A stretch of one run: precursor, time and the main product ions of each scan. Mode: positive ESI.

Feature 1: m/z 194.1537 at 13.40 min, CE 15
#1 138.951 | 100
#2 156.963 | 71
#3 138.955 | 26
#4 107.050 | 20
#5 111.101 | 10
#6 133.064 | 10
#7 110.097 | 9
#8 128.047 | 8
#9 149.114 | 8
#10 138.088 | 6
#11 164.110 | 6
#12 106.055 | 5
#13 152.093 | 5
#14 120.084 | 4

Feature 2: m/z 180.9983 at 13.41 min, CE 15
#1 138.951 | 100
#2 125.001 | 80
#3 168.082 | 52
#4 156.961 | 51
#5 165.140 | 41
#6 139.172 | 39
#7 170.088 | 39
#8 138.130 | 35
#9 164.108 | 35
#10 137.082 | 31
#11 104.102 | 27
#12 140.954 | 27
#13 166.145 | 25
#14 156.967 | 19

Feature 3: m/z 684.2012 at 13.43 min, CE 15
#1 341.018 | 100
#2 429.089 | 51
#3 221.085 | 42
#4 147.067 | 32
#5 281.052 | 30
#6 342.017 | 27
#7 207.030 | 27
#8 355.073 | 26
#9 430.089 | 25
#10 324.984 | 21
#11 266.995 | 15
#12 684.197 | 12
#13 268.000 | 12
#14 343.020 | 11

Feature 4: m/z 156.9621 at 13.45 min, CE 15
#1 110.068 | 100
#2 156.961 | 79
#3 140.951 | 76
#4 140.126 | 67
#5 110.066 | 41

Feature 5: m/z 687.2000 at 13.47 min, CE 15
#1 341.017 | 100
#2 343.015 | 98
#3 342.016 | 79
#4 357.067 | 73
#5 355.069 | 70
#6 223.066 | 56
#7 221.086 | 55
#8 343.023 | 53
#9 687.198 | 48
#10 147.065 | 41
#11 223.081 | 41
#12 402.983 | 40
#13 654.457 | 40
#14 133.089 | 37

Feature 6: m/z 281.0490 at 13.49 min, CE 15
#1 198.919 | 100
#2 198.879 | 24
#3 266.998 | 23
#4 182.925 | 18
#5 114.896 | 16
#6 196.937 | 16
#7 265.176 | 15
#8 202.048 | 14
#9 167.799 | 13
#10 145.978 | 13
#11 242.941 | 13
#12 200.918 | 12
#13 263.082 | 11
#14 215.933 | 11

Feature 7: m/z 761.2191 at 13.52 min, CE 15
#1 281.051 | 100
#2 283.050 | 92
#3 282.052 | 77
#4 342.017 | 50
#5 355.069 | 37
#6 417.038 | 29
#7 328.960 | 29
#8 505.101 | 28
#9 344.015 | 28
#10 266.998 | 21
#11 415.035 | 21
#12 221.086 | 20
#13 761.213 | 20
#14 343.019 | 19

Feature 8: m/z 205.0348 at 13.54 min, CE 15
#1 192.137 | 100
#2 178.124 | 46
#3 193.144 | 35
#4 162.091 | 32
#5 193.150 | 32
#6 177.115 | 19
#7 176.104 | 15
#8 163.989 | 14
#9 176.110 | 14
#10 190.110 | 12
#11 122.956 | 10
#12 179.125 | 10
#13 162.988 | 10
#14 151.125 | 10

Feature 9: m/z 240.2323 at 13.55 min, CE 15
#1 240.232 | 100
#2 138.949 | 57
#3 224.921 | 56
#4 226.097 | 43
#5 199.122 | 41
#6 210.950 | 41
#7 134.095 | 34
#8 136.111 | 34
#9 212.136 | 33
#10 180.998 | 32
#11 188.105 | 30
#12 155.084 | 29
#13 174.972 | 29
#14 200.054 | 29

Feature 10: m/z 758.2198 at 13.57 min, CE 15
#1 281.050 | 100
#2 341.017 | 40
#3 221.084 | 30
#4 207.032 | 29
#5 147.066 | 27
#6 355.068 | 21
#7 326.966 | 19
#8 429.087 | 17
#9 282.052 | 17
#10 503.107 | 15
#11 342.019 | 14
#12 267.002 | 12
#13 282.046 | 11
#14 149.045 | 11

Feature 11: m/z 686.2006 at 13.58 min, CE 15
#1 342.017 | 100
#2 343.014 | 73
#3 266.999 | 67
#4 341.019 | 61
#5 221.084 | 50
#6 686.198 | 49
#7 207.031 | 47
#8 432.083 | 43
#9 430.092 | 40
#10 431.082 | 31
#11 356.074 | 27
#12 429.082 | 26
#13 147.067 | 25
#14 560.399 | 24

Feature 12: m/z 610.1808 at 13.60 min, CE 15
#1 267.000 | 100
#2 355.078 | 84
#3 355.070 | 82
#4 281.054 | 68
#5 221.084 | 57
#6 147.067 | 41
#7 326.965 | 40
#8 357.068 | 38
#9 400.983 | 34
#10 268.002 | 26
#11 356.074 | 25
#12 327.964 | 17
#13 282.048 | 17
#14 149.043 | 17

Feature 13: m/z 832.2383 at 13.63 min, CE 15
#1 355.070 | 100
#2 281.052 | 60
#3 221.085 | 42
#4 356.068 | 39
#5 266.999 | 24
#6 341.016 | 23
#7 281.046 | 20
#8 282.051 | 20
#9 357.067 | 18
#10 207.035 | 18
#11 147.066 | 15
#12 222.087 | 12
#13 149.044 | 12
#14 283.048 | 12

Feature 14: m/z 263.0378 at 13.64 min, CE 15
#1 204.812 | 100
#2 170.047 | 97
#3 206.136 | 97
#4 220.166 | 95
#5 175.119 | 74
#6 140.968 | 72
#7 109.076 | 67
#8 159.114 | 67
#9 251.154 | 67
#10 144.080 | 64
#11 150.064 | 62
#12 247.178 | 62
#13 122.098 | 61
#14 203.114 | 56

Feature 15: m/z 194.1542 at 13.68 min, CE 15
#1 138.951 | 100
#2 156.961 | 31
#3 122.098 | 13
#4 182.100 | 10
#5 107.049 | 10
#6 156.966 | 9
#7 164.110 | 9
#8 138.094 | 9
#9 174.972 | 8
#10 176.106 | 7
#11 174.976 | 6
#12 169.138 | 5
#13 153.070 | 4
#14 129.045 | 4

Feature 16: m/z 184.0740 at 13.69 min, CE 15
#1 168.045 | 100
#2 124.999 | 60
#3 129.045 | 59
#4 156.066 | 47
#5 140.968 | 43
#6 104.995 | 42
#7 116.058 | 40
#8 131.051 | 28
#9 129.071 | 26

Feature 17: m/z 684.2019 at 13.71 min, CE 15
#1 341.018 | 100
#2 429.089 | 51
#3 221.085 | 35
#4 207.032 | 33
#5 342.018 | 32
#6 355.071 | 30
#7 266.999 | 29
#8 400.984 | 18
#9 356.071 | 14
#10 684.200 | 13
#11 343.013 | 13
#12 222.082 | 12
#13 281.053 | 12
#14 430.086 | 12

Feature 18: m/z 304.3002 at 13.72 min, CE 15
#1 182.922 | 100
#2 212.234 | 71
#3 212.240 | 64
#4 304.304 | 60
#5 213.238 | 36
#6 138.958 | 26
#7 272.165 | 26
#8 222.950 | 22
#9 216.929 | 21
#10 242.920 | 20
#11 128.950 | 20
#12 184.917 | 19
#13 251.143 | 19
#14 242.149 | 19

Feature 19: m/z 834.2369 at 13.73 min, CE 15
#1 281.052 | 100
#2 355.068 | 81
#3 356.069 | 68
#4 221.085 | 67
#5 282.048 | 39
#6 147.066 | 38
#7 266.999 | 36
#8 283.049 | 34
#9 342.020 | 27
#10 341.018 | 25
#11 149.046 | 21
#12 834.242 | 20
#13 326.968 | 18
#14 222.085 | 16

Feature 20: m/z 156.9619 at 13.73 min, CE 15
#1 110.068 | 100
#2 116.050 | 49
#3 140.027 | 46
#4 144.077 | 32
#5 117.059 | 29
#6 138.952 | 28
#7 130.049 | 23

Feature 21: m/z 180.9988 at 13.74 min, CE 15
#1 125.111 | 100
#2 166.142 | 67
#3 125.848 | 58
#4 138.953 | 58
#5 139.118 | 58
#6 103.138 | 54
#7 155.154 | 52
#8 123.012 | 46
#9 151.108 | 46
#10 109.065 | 40
#11 156.964 | 38
#12 151.124 | 38
#13 125.000 | 37
#14 134.049 | 29

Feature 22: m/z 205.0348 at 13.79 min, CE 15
#1 192.138 | 100
#2 193.144 | 83
#3 178.124 | 79
#4 162.093 | 41
#5 178.119 | 33
#6 193.151 | 28
#7 192.132 | 24
#8 122.957 | 17
#9 150.067 | 17
#10 151.100 | 16
#11 162.987 | 16
#12 149.049 | 15
#13 134.050 | 15
#14 192.168 | 14

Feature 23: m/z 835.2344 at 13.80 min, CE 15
#1 355.071 | 100
#2 281.052 | 66
#3 357.069 | 62
#4 356.071 | 61
#5 221.084 | 58
#6 268.995 | 53
#7 283.044 | 49
#8 342.019 | 40
#9 417.038 | 37
#10 358.065 | 31
#11 223.082 | 30
#12 266.999 | 27
#13 267.995 | 23
#14 282.046 | 23

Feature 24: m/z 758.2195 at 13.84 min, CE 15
#1 281.051 | 100
#2 341.017 | 53
#3 282.052 | 44
#4 221.086 | 39
#5 147.066 | 36
#6 326.966 | 28
#7 355.071 | 27
#8 207.031 | 22
#9 429.087 | 21
#10 415.034 | 19
#11 342.019 | 19
#12 266.998 | 18
#13 503.106 | 16
#14 149.044 | 16

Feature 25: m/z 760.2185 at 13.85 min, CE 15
#1 281.050 | 100
#2 341.018 | 51
#3 283.047 | 50
#4 282.051 | 41
#5 221.086 | 40
#6 343.018 | 30
#7 342.016 | 26
#8 207.032 | 25
#9 415.032 | 23
#10 147.067 | 22
#11 355.072 | 19
#12 359.056 | 18
#13 356.068 | 17
#14 326.965 | 17

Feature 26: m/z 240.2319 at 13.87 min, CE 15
#1 162.991 | 100
#2 159.104 | 74
#3 172.071 | 57
#4 124.078 | 55
#5 158.064 | 55
#6 158.092 | 49
#7 146.060 | 47
#8 109.104 | 45
#9 229.176 | 44
#10 106.072 | 42
#11 191.995 | 42
#12 140.947 | 40
#13 127.051 | 38
#14 133.076 | 36

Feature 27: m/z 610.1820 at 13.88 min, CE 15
#1 355.070 | 100
#2 267.000 | 35
#3 281.051 | 30
#4 221.085 | 29
#5 356.067 | 27
#6 401.983 | 16
#7 266.995 | 15
#8 400.986 | 15
#9 357.074 | 14
#10 555.757 | 14
#11 357.064 | 13
#12 282.052 | 13
#13 268.000 | 10
#14 149.046 | 10

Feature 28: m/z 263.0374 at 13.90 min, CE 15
#1 184.014 | 100
#2 119.880 | 93
#3 207.157 | 88
#4 202.221 | 63
#5 157.811 | 62
#6 203.966 | 62
#7 134.096 | 60
#8 163.058 | 60
#9 190.123 | 60
#10 107.946 | 59
#11 173.796 | 57
#12 164.152 | 54
#13 209.144 | 51
#14 257.316 | 50

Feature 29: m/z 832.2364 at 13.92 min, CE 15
#1 355.069 | 100
#2 281.051 | 45
#3 266.998 | 30
#4 221.084 | 29
#5 356.069 | 27
#6 415.037 | 18
#7 147.065 | 11
#8 341.015 | 11
#9 207.029 | 11
#10 207.035 | 8
#11 283.051 | 7
#12 832.244 | 7
#13 326.965 | 7
#14 400.979 | 7

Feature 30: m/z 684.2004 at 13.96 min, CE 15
#1 341.017 | 100
#2 429.086 | 46
#3 221.083 | 43
#4 355.071 | 37
#5 207.033 | 27
#6 281.052 | 24
#7 342.016 | 24
#8 343.013 | 24
#9 266.998 | 23
#10 147.066 | 18
#11 684.197 | 16
#12 267.999 | 16
#13 208.032 | 15
#14 356.067 | 13

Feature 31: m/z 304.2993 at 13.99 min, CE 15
#1 212.242 | 100
#2 212.234 | 53
#3 213.242 | 51
#4 182.925 | 50
#5 235.186 | 43
#6 222.956 | 40
#7 138.948 | 38
#8 304.303 | 31
#9 196.937 | 30
#10 223.231 | 26
#11 222.950 | 25
#12 186.129 | 20
#13 290.176 | 20
#14 207.994 | 18

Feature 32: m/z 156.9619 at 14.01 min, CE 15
#1 120.943 | 100
#2 127.052 | 91
#3 104.948 | 76
#4 113.308 | 60

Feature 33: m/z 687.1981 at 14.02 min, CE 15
#1 147.068 | 100
#2 431.086 | 95
#3 342.025 | 80
#4 343.018 | 79
#5 432.084 | 77
#6 341.017 | 72
#7 342.015 | 68
#8 207.034 | 51
#9 343.007 | 48
#10 639.365 | 44
#11 266.997 | 38
#12 357.069 | 37
#13 223.081 | 35
#14 272.899 | 35

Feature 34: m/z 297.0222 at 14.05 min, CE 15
#1 198.920 | 100
#2 199.915 | 34
#3 194.119 | 30
#4 252.196 | 30
#5 197.108 | 29
#6 240.233 | 27
#7 123.064 | 26
#8 236.952 | 25
#9 234.935 | 21
#10 281.050 | 19
#11 265.013 | 17
#12 195.047 | 16
#13 228.086 | 16
#14 267.001 | 15

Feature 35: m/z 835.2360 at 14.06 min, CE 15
#1 283.047 | 100
#2 281.049 | 82
#3 357.069 | 79
#4 266.999 | 75
#5 341.017 | 71
#6 355.074 | 54
#7 221.088 | 53
#8 356.066 | 48
#9 283.057 | 42
#10 147.066 | 41
#11 356.076 | 38
#12 515.984 | 33
#13 282.049 | 31
#14 357.059 | 31

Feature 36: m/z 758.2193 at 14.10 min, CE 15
#1 281.051 | 100
#2 341.018 | 46
#3 221.085 | 33
#4 282.054 | 25
#5 326.965 | 23
#6 415.039 | 23
#7 355.069 | 20
#8 147.065 | 19
#9 429.088 | 18
#10 207.036 | 17
#11 342.020 | 16
#12 343.015 | 13
#13 416.033 | 12
#14 758.217 | 11

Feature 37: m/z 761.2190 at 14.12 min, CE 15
#1 281.051 | 100
#2 282.052 | 93
#3 283.051 | 59
#4 342.019 | 48
#5 221.084 | 38
#6 283.044 | 33
#7 341.016 | 31
#8 147.065 | 29
#9 431.092 | 26
#10 745.495 | 26
#11 357.066 | 26
#12 284.047 | 25
#13 209.028 | 24
#14 355.071 | 22

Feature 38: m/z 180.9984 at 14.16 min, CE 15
#1 138.954 | 100
#2 165.145 | 47
#3 122.959 | 41
#4 151.126 | 40
#5 167.156 | 39
#6 164.110 | 36
#7 122.084 | 32
#8 110.069 | 32
#9 137.104 | 31
#10 156.962 | 27
#11 169.072 | 26
#12 125.106 | 23
#13 109.078 | 21

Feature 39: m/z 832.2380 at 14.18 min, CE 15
#1 355.069 | 100
#2 281.052 | 54
#3 221.085 | 36
#4 266.998 | 26
#5 147.067 | 20
#6 341.018 | 18
#7 282.052 | 14
#8 207.033 | 12
#9 356.072 | 12
#10 356.063 | 11
#11 503.104 | 10
#12 326.964 | 9
#13 400.985 | 9
#14 832.231 | 8

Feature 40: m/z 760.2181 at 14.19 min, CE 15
#1 281.050 | 100
#2 282.051 | 66
#3 221.085 | 39
#4 147.066 | 37
#5 283.052 | 30
#6 207.030 | 26
#7 341.016 | 24
#8 343.015 | 21
#9 149.046 | 21
#10 355.072 | 19
#11 415.037 | 19
#12 342.018 | 18
#13 504.101 | 18
#14 430.090 | 15

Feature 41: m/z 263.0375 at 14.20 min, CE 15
#1 178.962 | 100
#2 162.117 | 83
#3 189.131 | 78
#4 133.973 | 69
#5 154.125 | 69
#6 189.071 | 69
#7 163.103 | 67
#8 219.190 | 67
#9 246.077 | 64
#10 190.018 | 61
#11 133.102 | 55
#12 236.282 | 55
#13 128.988 | 47
#14 184.961 | 45

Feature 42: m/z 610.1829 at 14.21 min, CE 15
#1 355.069 | 100
#2 266.997 | 55
#3 221.084 | 38
#4 356.071 | 28
#5 357.068 | 21
#6 281.053 | 15
#7 147.066 | 14
#8 222.088 | 12
#9 400.980 | 11
#10 268.999 | 11
#11 610.176 | 9
#12 447.347 | 9
#13 358.075 | 9
#14 250.966 | 9

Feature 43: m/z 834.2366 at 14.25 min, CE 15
#1 281.050 | 100
#2 221.084 | 76
#3 355.071 | 60
#4 266.999 | 54
#5 355.064 | 49
#6 282.052 | 46
#7 357.072 | 34
#8 207.033 | 34
#9 356.068 | 33
#10 834.227 | 22
#11 268.995 | 22
#12 358.066 | 19
#13 222.083 | 17
#14 326.964 | 17

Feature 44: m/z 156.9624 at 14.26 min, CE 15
#1 122.954 | 100
#2 143.074 | 56
#3 156.964 | 56
#4 138.950 | 54

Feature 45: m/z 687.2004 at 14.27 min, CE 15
#1 342.014 | 100
#2 343.013 | 84
#3 341.021 | 65
#4 324.982 | 63
#5 343.022 | 62
#6 580.968 | 48
#7 357.073 | 47
#8 342.023 | 44
#9 432.083 | 43
#10 564.203 | 36
#11 268.999 | 33
#12 266.999 | 32
#13 431.092 | 32
#14 344.006 | 31

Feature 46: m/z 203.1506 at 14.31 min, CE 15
#1 158.128 | 100
#2 203.151 | 75
#3 116.072 | 69
#4 173.831 | 40
#5 124.976 | 31
#6 124.972 | 28
#7 104.915 | 25
#8 140.967 | 25
#9 122.957 | 23
#10 154.986 | 23
#11 122.163 | 22
#12 134.948 | 22
#13 118.061 | 22
#14 150.064 | 21

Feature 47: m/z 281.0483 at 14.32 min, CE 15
#1 198.918 | 100
#2 216.924 | 19
#3 216.930 | 12
#4 200.918 | 10
#5 183.911 | 10
#6 248.988 | 7
#7 109.064 | 6
#8 110.060 | 6
#9 143.938 | 6
#10 274.976 | 6
#11 217.930 | 6
#12 234.224 | 6
#13 190.125 | 5
#14 192.001 | 5

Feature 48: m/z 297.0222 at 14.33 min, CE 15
#1 198.923 | 100
#2 248.988 | 77
#3 126.054 | 68
#4 205.180 | 68
#5 265.020 | 35
#6 267.037 | 35
#7 252.194 | 32
#8 247.011 | 31
#9 192.002 | 30
#10 242.928 | 29
#11 181.039 | 28
#12 266.023 | 28
#13 281.056 | 27
#14 172.116 | 24

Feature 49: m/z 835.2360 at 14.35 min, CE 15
#1 281.053 | 100
#2 355.073 | 80
#3 283.047 | 79
#4 221.083 | 71
#5 282.052 | 68
#6 207.031 | 54
#7 281.045 | 53
#8 357.064 | 38
#9 356.071 | 37
#10 835.238 | 35
#11 429.083 | 33
#12 268.993 | 32
#13 357.074 | 32
#14 147.066 | 29

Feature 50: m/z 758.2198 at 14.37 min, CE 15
#1 281.051 | 100
#2 341.017 | 41
#3 221.086 | 25
#4 207.033 | 19
#5 147.066 | 16
#6 326.966 | 16
#7 342.019 | 15
#8 355.072 | 14
#9 282.049 | 13
#10 283.047 | 12
#11 758.216 | 12
#12 282.056 | 9
#13 429.092 | 8
#14 149.045 | 8

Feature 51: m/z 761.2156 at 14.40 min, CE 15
#1 281.052 | 100
#2 283.047 | 85
#3 282.052 | 79
#4 266.999 | 41
#5 222.086 | 40
#6 147.066 | 35
#7 430.087 | 29
#8 221.083 | 26
#9 342.015 | 24
#10 341.021 | 24
#11 356.066 | 23
#12 462.917 | 23
#13 761.213 | 22
#14 265.021 | 21

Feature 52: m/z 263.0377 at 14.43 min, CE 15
#1 205.137 | 100
#2 227.201 | 40
#3 138.953 | 34
#4 214.933 | 31
#5 104.104 | 31
#6 135.103 | 31
#7 232.242 | 30
#8 118.007 | 29
#9 225.102 | 27
#10 148.088 | 26
#11 152.864 | 26
#12 207.087 | 26
#13 191.119 | 26
#14 116.114 | 25

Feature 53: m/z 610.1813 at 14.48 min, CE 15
#1 355.068 | 100
#2 267.000 | 87
#3 357.068 | 73
#4 221.083 | 53
#5 281.050 | 40
#6 221.089 | 30
#7 282.058 | 30
#8 267.996 | 29
#9 326.966 | 25
#10 610.181 | 22
#11 282.050 | 21
#12 150.045 | 17
#13 223.085 | 16
#14 250.967 | 16

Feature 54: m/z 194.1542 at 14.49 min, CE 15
#1 156.962 | 100
#2 138.952 | 80
#3 135.041 | 26
#4 123.091 | 20
#5 137.081 | 11
#6 147.054 | 10
#7 165.117 | 10
#8 120.939 | 9
#9 167.086 | 9
#10 169.038 | 8
#11 124.114 | 8
#12 133.041 | 8
#13 172.023 | 7
#14 179.083 | 7

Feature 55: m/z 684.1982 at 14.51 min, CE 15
#1 341.021 | 100
#2 221.085 | 78
#3 429.088 | 73
#4 207.033 | 68
#5 355.071 | 66
#6 341.013 | 60
#7 267.000 | 49
#8 430.088 | 46
#9 147.066 | 40
#10 343.013 | 34
#11 324.986 | 27
#12 281.048 | 25
#13 281.056 | 25
#14 342.018 | 24

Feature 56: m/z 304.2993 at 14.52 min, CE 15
#1 212.238 | 100
#2 222.955 | 73
#3 304.301 | 52
#4 182.922 | 51
#5 213.243 | 25
#6 262.180 | 23
#7 286.742 | 17
#8 216.021 | 15
#9 196.939 | 14
#10 166.931 | 13
#11 122.098 | 12
#12 246.148 | 12
#13 204.943 | 11
#14 191.825 | 10

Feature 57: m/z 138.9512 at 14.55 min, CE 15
#1 106.397 | 100

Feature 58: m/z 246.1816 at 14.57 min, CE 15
#1 117.103 | 100
#2 246.183 | 57
#3 100.075 | 33
#4 127.088 | 22
#5 121.911 | 15
#6 239.196 | 15
#7 122.957 | 15
#8 162.987 | 14
#9 121.995 | 13
#10 150.027 | 12
#11 128.070 | 11
#12 207.033 | 11
#13 241.979 | 11
#14 203.945 | 10

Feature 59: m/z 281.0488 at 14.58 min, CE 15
#1 198.918 | 100
#2 235.177 | 22
#3 267.913 | 13
#4 216.933 | 10
#5 178.135 | 10
#6 222.955 | 9
#7 216.925 | 8
#8 199.918 | 8
#9 134.096 | 8
#10 250.968 | 8
#11 208.133 | 7
#12 223.204 | 7
#13 111.094 | 7
#14 202.917 | 6

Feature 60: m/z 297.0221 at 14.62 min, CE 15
#1 198.922 | 100
#2 248.994 | 47
#3 191.118 | 38
#4 239.052 | 35
#5 122.062 | 32
#6 168.071 | 29
#7 210.009 | 25
#8 228.925 | 25
#9 267.034 | 25
#10 160.084 | 24
#11 210.109 | 24
#12 139.054 | 21
#13 281.044 | 20
#14 240.970 | 19

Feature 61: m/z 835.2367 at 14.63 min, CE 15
#1 355.070 | 100
#2 357.068 | 91
#3 147.066 | 67
#4 343.018 | 67
#5 281.052 | 58
#6 356.070 | 53
#7 221.089 | 39
#8 282.055 | 36
#9 221.084 | 34
#10 283.048 | 32
#11 358.062 | 32
#12 268.000 | 32
#13 222.092 | 30
#14 283.042 | 29

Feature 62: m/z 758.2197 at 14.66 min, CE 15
#1 281.051 | 100
#2 341.017 | 34
#3 221.084 | 24
#4 282.051 | 21
#5 207.034 | 15
#6 326.966 | 14
#7 415.036 | 14
#8 147.066 | 13
#9 355.071 | 12
#10 266.998 | 10
#11 429.092 | 9
#12 758.217 | 9
#13 342.014 | 9
#14 429.084 | 9

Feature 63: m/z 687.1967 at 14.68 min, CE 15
#1 342.016 | 100
#2 341.016 | 89
#3 431.084 | 67
#4 343.015 | 54
#5 282.050 | 51
#6 208.032 | 50
#7 223.083 | 49
#8 357.067 | 48
#9 429.086 | 45
#10 355.075 | 44
#11 221.084 | 44
#12 355.066 | 37
#13 432.082 | 34
#14 207.033 | 34

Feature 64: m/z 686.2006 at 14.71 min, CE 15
#1 341.017 | 100
#2 342.018 | 78
#3 430.090 | 68
#4 355.072 | 53
#5 431.088 | 51
#6 221.085 | 45
#7 343.021 | 40
#8 207.034 | 38
#9 429.083 | 38
#10 266.999 | 35
#11 356.070 | 34
#12 343.010 | 33
#13 208.032 | 32
#14 148.068 | 31

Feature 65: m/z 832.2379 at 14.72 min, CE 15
#1 355.070 | 100
#2 281.051 | 56
#3 221.084 | 50
#4 356.070 | 49
#5 266.998 | 30
#6 147.065 | 23
#7 341.017 | 21
#8 415.039 | 20
#9 355.081 | 19
#10 357.065 | 18
#11 268.000 | 18
#12 832.237 | 13
#13 222.090 | 13
#14 207.032 | 13

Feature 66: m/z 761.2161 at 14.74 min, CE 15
#1 282.050 | 100
#2 281.052 | 87
#3 221.085 | 71
#4 283.050 | 62
#5 284.052 | 47
#6 343.019 | 46
#7 341.016 | 42
#8 147.067 | 40
#9 417.028 | 39
#10 356.073 | 37
#11 164.804 | 34
#12 506.112 | 28
#13 222.086 | 27
#14 327.965 | 24

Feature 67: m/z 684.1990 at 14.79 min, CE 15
#1 341.018 | 100
#2 429.085 | 59
#3 342.017 | 39
#4 207.032 | 35
#5 355.070 | 32
#6 266.997 | 31
#7 343.016 | 24
#8 281.049 | 18
#9 356.069 | 17
#10 430.084 | 13
#11 684.197 | 13
#12 222.083 | 13
#13 221.087 | 12
#14 208.037 | 10

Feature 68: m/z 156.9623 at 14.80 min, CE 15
#1 156.961 | 100

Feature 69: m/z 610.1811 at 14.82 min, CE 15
#1 266.998 | 100
#2 281.051 | 84
#3 355.067 | 79
#4 268.001 | 55
#5 356.068 | 40
#6 400.982 | 39
#7 221.084 | 34
#8 149.046 | 28
#9 221.091 | 25
#10 147.065 | 21
#11 402.981 | 20
#12 415.044 | 18
#13 357.070 | 17
#14 283.048 | 17

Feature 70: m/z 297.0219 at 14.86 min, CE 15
#1 198.919 | 100
#2 281.052 | 67
#3 248.987 | 63
#4 123.063 | 37
#5 169.112 | 33
#6 268.017 | 31
#7 192.981 | 29
#8 162.095 | 28
#9 282.046 | 27
#10 216.934 | 26
#11 240.228 | 26
#12 279.133 | 25
#13 182.925 | 24
#14 184.918 | 23

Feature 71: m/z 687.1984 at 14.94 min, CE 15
#1 343.015 | 100
#2 341.016 | 52
#3 431.082 | 46
#4 207.032 | 44
#5 147.067 | 39
#6 355.070 | 37
#7 283.048 | 33
#8 281.051 | 31
#9 402.986 | 28
#10 430.094 | 26
#11 344.020 | 25
#12 227.045 | 25
#13 342.011 | 24
#14 208.036 | 23

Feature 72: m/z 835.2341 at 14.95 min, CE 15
#1 357.065 | 100
#2 355.070 | 93
#3 223.081 | 62
#4 356.066 | 60
#5 281.047 | 55
#6 221.085 | 55
#7 283.048 | 45
#8 147.065 | 39
#9 281.054 | 35
#10 222.086 | 33
#11 341.018 | 28
#12 207.030 | 26
#13 267.000 | 25
#14 342.009 | 24

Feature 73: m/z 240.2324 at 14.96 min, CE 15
#1 138.952 | 100
#2 102.942 | 56
#3 198.096 | 55
#4 191.002 | 48
#5 198.918 | 47
#6 136.111 | 45
#7 203.101 | 43
#8 222.183 | 36
#9 117.032 | 36
#10 229.242 | 35
#11 110.105 | 34
#12 192.982 | 29
#13 199.932 | 29
#14 181.088 | 27

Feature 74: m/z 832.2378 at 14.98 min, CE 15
#1 355.068 | 100
#2 281.050 | 78
#3 221.085 | 43
#4 266.997 | 31
#5 356.071 | 29
#6 341.017 | 25
#7 147.065 | 22
#8 429.083 | 18
#9 832.237 | 18
#10 357.064 | 17
#11 222.084 | 17
#12 207.034 | 14
#13 283.049 | 10
#14 326.965 | 9

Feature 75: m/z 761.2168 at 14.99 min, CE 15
#1 281.050 | 100
#2 283.049 | 93
#3 282.055 | 66
#4 341.020 | 57
#5 147.066 | 56
#6 343.017 | 54
#7 221.085 | 48
#8 207.033 | 37
#9 344.013 | 33
#10 355.065 | 28
#11 223.084 | 26
#12 357.069 | 26
#13 761.211 | 25
#14 282.045 | 23

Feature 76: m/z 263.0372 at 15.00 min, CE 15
#1 191.118 | 100
#2 135.091 | 98
#3 164.082 | 84
#4 250.968 | 81
#5 132.034 | 79
#6 219.173 | 67
#7 166.161 | 65
#8 150.065 | 60
#9 123.078 | 58
#10 249.198 | 58
#11 175.087 | 55
#12 166.906 | 51
#13 109.076 | 49
#14 176.071 | 44

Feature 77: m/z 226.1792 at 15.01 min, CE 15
#1 135.080 | 100
#2 208.134 | 82
#3 108.080 | 78
#4 170.083 | 65
#5 135.032 | 61
#6 149.025 | 59
#7 193.979 | 52
#8 167.140 | 50
#9 158.099 | 50
#10 142.077 | 48
#11 137.034 | 46
#12 124.952 | 45
#13 210.093 | 45
#14 104.105 | 43

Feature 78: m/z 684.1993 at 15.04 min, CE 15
#1 341.017 | 100
#2 429.088 | 42
#3 221.085 | 39
#4 207.033 | 33
#5 355.069 | 32
#6 342.020 | 23
#7 281.050 | 21
#8 147.065 | 20
#9 267.001 | 17
#10 430.085 | 17
#11 343.011 | 11
#12 222.086 | 11
#13 324.986 | 10
#14 400.980 | 10

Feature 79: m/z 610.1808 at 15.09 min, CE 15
#1 355.068 | 100
#2 266.999 | 73
#3 221.086 | 55
#4 400.984 | 39
#5 356.068 | 24
#6 281.048 | 24
#7 147.066 | 23
#8 281.054 | 20
#9 207.031 | 20
#10 401.985 | 18
#11 268.993 | 16
#12 357.064 | 16
#13 222.084 | 15
#14 326.961 | 14

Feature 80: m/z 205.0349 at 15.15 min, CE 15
#1 192.139 | 100
#2 193.143 | 35
#3 178.123 | 32
#4 162.091 | 25
#5 177.115 | 22
#6 176.106 | 14
#7 163.101 | 8
#8 154.985 | 7
#9 104.946 | 7
#10 136.075 | 7
#11 161.104 | 7
#12 190.997 | 7
#13 163.096 | 6
#14 122.058 | 6

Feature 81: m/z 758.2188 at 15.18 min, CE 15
#1 281.051 | 100
#2 341.017 | 47
#3 221.085 | 30
#4 282.051 | 27
#5 147.065 | 25
#6 415.036 | 16
#7 355.070 | 16
#8 207.033 | 16
#9 326.966 | 14
#10 429.087 | 12
#11 503.104 | 11
#12 758.221 | 10
#13 283.050 | 9
#14 266.998 | 8

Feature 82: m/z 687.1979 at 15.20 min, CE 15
#1 343.015 | 100
#2 431.085 | 43
#3 341.018 | 37
#4 342.017 | 31
#5 207.035 | 27
#6 357.063 | 26
#7 356.070 | 24
#8 222.085 | 21
#9 432.085 | 17
#10 147.066 | 17
#11 267.999 | 16
#12 344.012 | 16
#13 357.070 | 15
#14 430.094 | 15

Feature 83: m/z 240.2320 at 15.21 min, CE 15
#1 138.950 | 100
#2 191.002 | 86
#3 149.107 | 84
#4 224.112 | 80
#5 107.068 | 77
#6 180.848 | 68
#7 202.952 | 66
#8 138.090 | 61
#9 136.974 | 59
#10 142.057 | 59
#11 167.072 | 59
#12 177.093 | 59
#13 219.248 | 52
#14 122.928 | 50

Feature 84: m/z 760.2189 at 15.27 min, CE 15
#1 281.051 | 100
#2 282.053 | 67
#3 341.018 | 45
#4 283.049 | 40
#5 342.020 | 39
#6 147.066 | 34
#7 221.084 | 34
#8 343.017 | 25
#9 207.034 | 22
#10 266.999 | 15
#11 326.965 | 15
#12 504.107 | 15
#13 760.217 | 15
#14 415.034 | 14

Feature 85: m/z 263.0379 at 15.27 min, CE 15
#1 174.936 | 100
#2 211.042 | 75
#3 170.825 | 70
#4 112.075 | 67
#5 142.053 | 51
#6 229.054 | 49
#7 162.067 | 48
#8 159.063 | 48
#9 250.206 | 46
#10 104.983 | 43
#11 208.148 | 41
#12 210.056 | 39
#13 157.199 | 39
#14 203.151 | 36

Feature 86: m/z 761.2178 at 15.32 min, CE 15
#1 281.053 | 100
#2 283.049 | 72
#3 282.053 | 57
#4 343.017 | 36
#5 147.065 | 33
#6 341.019 | 30
#7 221.083 | 29
#8 342.019 | 22
#9 207.032 | 22
#10 417.033 | 21
#11 344.014 | 19
#12 431.087 | 19
#13 328.966 | 17
#14 355.072 | 15

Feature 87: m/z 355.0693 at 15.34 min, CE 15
#1 266.998 | 100
#2 326.966 | 54
#3 324.987 | 34
#4 325.991 | 33
#5 268.997 | 32
#6 250.968 | 29
#7 267.999 | 28
#8 341.013 | 28
#9 142.080 | 20
#10 327.001 | 19
#11 285.011 | 15
#12 341.022 | 14
#13 240.945 | 13
#14 300.072 | 13

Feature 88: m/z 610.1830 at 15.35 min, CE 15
#1 355.071 | 100
#2 266.999 | 54
#3 281.052 | 44
#4 400.982 | 28
#5 221.084 | 27
#6 356.067 | 23
#7 207.033 | 23
#8 147.065 | 18
#9 281.057 | 17
#10 267.998 | 14
#11 326.967 | 10
#12 610.176 | 10
#13 268.995 | 10
#14 357.063 | 9

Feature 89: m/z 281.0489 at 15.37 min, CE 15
#1 198.919 | 100
#2 248.990 | 52
#3 250.967 | 39
#4 231.774 | 27
#5 179.004 | 23
#6 268.977 | 22
#7 267.003 | 21
#8 191.003 | 20
#9 118.944 | 20
#10 205.016 | 17
#11 222.943 | 17
#12 129.072 | 14
#13 148.050 | 13
#14 208.037 | 12

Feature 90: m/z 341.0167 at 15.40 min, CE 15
#1 326.966 | 100
#2 240.231 | 26
#3 296.918 | 21
#4 327.963 | 17
#5 324.992 | 10
#6 132.081 | 9
#7 244.300 | 9
#8 324.984 | 9
#9 325.957 | 7
#10 238.966 | 5
#11 296.300 | 5
#12 102.037 | 5
#13 281.052 | 5
#14 120.983 | 5

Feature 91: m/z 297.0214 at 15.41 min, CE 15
#1 248.990 | 100
#2 281.050 | 93
#3 265.022 | 87
#4 267.036 | 43
#5 198.919 | 41
#6 207.031 | 33
#7 249.992 | 32
#8 266.019 | 31
#9 282.041 | 30
#10 269.040 | 26
#11 265.016 | 26
#12 270.995 | 23
#13 183.101 | 23
#14 150.059 | 19

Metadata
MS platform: Waters SYNAPT G2-S
